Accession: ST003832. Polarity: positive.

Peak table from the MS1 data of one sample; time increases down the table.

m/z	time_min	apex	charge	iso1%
401.128	8.33	7.0e4	-	-
412.066	8.33	6.8e4	-	-
481.146	8.33	6.0e4	-	-
290.098	8.33	4.8e4	-	-
248.169	8.33	4.5e4	-	-
235.092	8.36	3.0e5	-	-
349.087	8.36	2.6e5	-	-
318.026	8.36	1.4e5	-	-
305.097	8.36	1.4e5	-	-
471.112	8.36	1.2e5	-	-
181.008	8.36	1.1e5	-	-
326.125	8.36	9.9e4	-	-
160.097	8.36	7.4e4	-	-
324.092	8.36	6.3e4	-	-
306.081	8.36	5.8e4	-	-
414.996	8.36	5.6e4	-	-
786.598	8.36	5.3e4	-	-
447.072	8.38	2.4e5	-	-
333.092	8.38	2.3e5	-	-
266.087	8.38	1.6e5	-	-
446.074	8.38	1.2e5	-	-
332.075	8.38	9.5e4	-	-
217.070	8.38	8.3e4	-	-
471.127	8.38	8.3e4	-	-
399.087	8.38	8.2e4	-	-
324.034	8.38	7.0e4	-	-
251.095	8.38	6.7e4	-	-
235.080	8.38	6.5e4	-	-
240.142	8.38	6.4e4	-	-
325.031	8.41	2.4e5	-	-
201.087	8.41	2.2e5	-	-
172.116	8.41	1.7e5	-	-
233.113	8.41	1.5e5	-	-
200.017	8.41	1.4e5	-	-
291.082	8.41	1.2e5	-	-
183.076	8.41	9.4e4	-	-
153.066	8.41	8.4e4	-	-
190.071	8.41	8.4e4	-	-
364.098	8.41	8.3e4	-	-
298.076	8.41	7.5e4	-	-
212.013	8.41	6.6e4	-	-
514.137	8.41	6.4e4	-	-
189.196	8.43	3.6e5	-	-
297.069	8.43	2.5e5	-	-
346.124	8.43	1.1e5	-	-
192.059	8.43	6.8e4	-	-
376.065	8.45	1.3e5	-	-
230.006	8.45	1.2e5	-	-
308.090	8.45	1.2e5	-	-
309.109	8.45	6.5e4	-	-
277.102	8.48	4.5e5	1	12
130.050	8.48	3.0e5	-	-
293.084	8.48	1.8e5	-	-
319.063	8.48	1.8e5	-	-
322.106	8.48	1.7e5	-	-
248.016	8.48	1.6e5	-	-
164.055	8.48	1.6e5	-	-
250.051	8.48	1.5e5	-	-
291.068	8.48	1.5e5	-	-
341.063	8.48	1.4e5	-	-
233.027	8.48	1.4e5	-	-
354.084	8.48	1.4e5	-	-
220.081	8.48	1.4e5	-	-
222.116	8.48	1.2e5	-	-
264.088	8.48	1.1e5	-	-
163.071	8.48	1.1e5	-	-
364.068	8.48	9.3e4	-	-
263.000	8.48	9.1e4	-	-
273.070	8.48	9.1e4	-	-
316.063	8.48	8.8e4	-	-
511.121	8.48	8.6e4	-	-
257.026	8.48	7.9e4	-	-
276.119	8.48	7.9e4	-	-
319.082	8.48	7.8e4	-	-
138.055	8.48	6.8e4	-	-
72.044	8.48	6.6e4	-	-
212.016	8.48	6.3e4	-	-
233.077	8.50	4.5e5	-	-
320.078	8.50	4.4e5	-	-
202.035	8.50	3.9e5	-	-
213.048	8.50	3.4e5	-	-
147.029	8.50	3.3e5	-	-
160.024	8.50	3.2e5	-	-
128.034	8.50	3.0e5	-	-
158.045	8.50	2.7e5	-	-
307.081	8.50	2.5e5	-	-
290.055	8.50	2.5e5	-	-
140.034	8.50	2.5e5	-	-
358.033	8.50	2.3e5	1	36
295.113	8.50	2.2e5	-	-
215.066	8.50	2.1e5	-	-
180.050	8.50	1.5e5	-	-
312.037	8.50	1.5e5	-	-
118.050	8.50	1.4e5	-	-
301.052	8.50	1.4e5	-	-
111.008	8.50	1.4e5	-	-
225.090	8.50	1.3e5	-	-
189.051	8.50	1.3e5	-	-
347.059	8.50	1.3e5	-	-
147.076	8.50	1.2e5	-	-
